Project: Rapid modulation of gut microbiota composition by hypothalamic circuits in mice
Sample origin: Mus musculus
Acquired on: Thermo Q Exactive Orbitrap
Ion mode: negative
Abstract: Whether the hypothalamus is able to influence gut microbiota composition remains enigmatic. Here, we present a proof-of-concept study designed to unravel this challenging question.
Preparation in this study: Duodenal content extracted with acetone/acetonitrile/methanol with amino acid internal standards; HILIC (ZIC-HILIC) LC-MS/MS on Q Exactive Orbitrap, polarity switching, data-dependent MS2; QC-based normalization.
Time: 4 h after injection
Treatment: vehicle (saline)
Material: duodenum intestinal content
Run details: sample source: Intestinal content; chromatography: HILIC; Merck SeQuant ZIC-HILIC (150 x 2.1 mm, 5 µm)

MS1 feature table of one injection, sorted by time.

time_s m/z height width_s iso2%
21 92.008 1.3e6 23 -
37 61.988 7.4e6 20 -
44 91.004 8.0e7 40 -
50 265.148 5.0e6 10 -
50 293.179 1.1e6 13 -
54 465.306 3.1e7 10 -
54 327.233 3.6e6 13 -
54 567.300 2.5e6 13 -
54 303.233 1.6e6 10 -
54 279.233 1.5e6 10 -
57 313.239 2.1e7 10 -
57 399.276 4.2e6 13 -
57 295.228 3.2e6 13 -
57 327.291 2.3e6 17 -
57 355.322 2.3e6 17 -
57 381.338 2.2e6 20 -
57 389.247 1.6e6 14 26
57 393.192 1.2e6 27 -
57 377.198 1.1e6 13 -
60 321.211 1.6e6 17 -
60 128.037 1.6e6 14 -
60 80.966 1.5e6 14 -
64 512.269 5.1e7 10 -
64 149.996 6.8e6 288 -
67 91.004 7.6e7 27 -
67 498.290 3.6e7 17 3
67 126.937 1.2e6 53 -
71 61.988 6.0e6 14 -
71 383.353 1.4e6 13 -
74 451.270 5.3e6 10 -
74 125.930 1.2e6 13 -
77 182.990 8.4e7 20 -
77 228.995 4.9e7 20 -
77 61.988 7.9e6 13 -
77 514.284 4.8e6 16 3
77 437.291 3.6e6 10 -
77 132.993 1.7e6 20 -
80 117.057 5.4e7 10 -
80 129.057 3.6e7 10 -
80 172.099 2.0e7 13 -
80 131.073 7.5e6 13 -
80 103.041 7.0e6 10 -
80 266.997 5.1e6 10 -
80 158.083 2.8e6 10 -
80 83.026 2.2e6 16 -
80 124.956 1.7e6 13 -
80 501.322 1.3e6 10 -
80 187.098 1.3e6 13 -
80 373.260 9.8e5 13 -
84 145.052 2.1e6 10 -
84 375.275 1.3e6 20 -
87 222.027 3.2e7 10 -
87 190.055 9.8e6 13 -
87 188.094 1.1e6 16 -
90 112.987 3.2e8 13 -
90 206.014 2.0e8 10 -
90 68.996 1.8e7 13 -
90 91.029 5.3e6 13 -
90 453.286 4.4e6 13 -
90 89.023 4.2e6 16 -
90 351.055 2.9e6 13 -
90 142.052 1.9e6 10 -
90 296.981 1.9e6 20 -
90 80.963 1.1e6 20 -
93 385.223 1.9e7 10 -
93 135.972 1.4e7 88 5
93 371.208 1.2e7 16 -
93 273.020 1.0e7 20 -
93 135.031 8.4e6 16 -
93 130.052 6.9e6 10 -
93 131.036 5.2e6 10 -
93 89.028 2.9e6 16 -
93 147.067 1.8e6 16 -
93 255.010 1.7e6 29 -
97 89.025 4.8e8 16 -
97 363.018 3.4e6 10 -
97 115.041 2.6e6 13 -
97 736.520 2.0e6 13 -
97 162.024 1.9e6 13 -
100 219.015 1.9e6 13 -
100 160.063 1.4e6 10 -
100 263.041 1.3e6 13 -
103 337.039 7.7e7 16 4
103 321.044 5.1e7 16 4
103 218.104 1.7e7 13 -
103 163.026 4.4e6 13 -
103 207.052 2.9e6 13 -
103 254.080 1.7e6 13 -
103 426.196 1.2e6 13 -
107 333.008 2.9e6 10 -
107 129.021 2.7e6 26 -
107 295.067 1.8e6 20 -
110 115.005 3.8e6 13 -
110 192.034 1.2e6 16 -
110 259.130 1.0e6 10 -
113 191.998 7.3e7 13 4
113 159.972 8.3e6 13 -
113 90.028 7.0e6 16 -
113 99.010 5.0e6 10 -
113 61.988 2.7e6 10 -
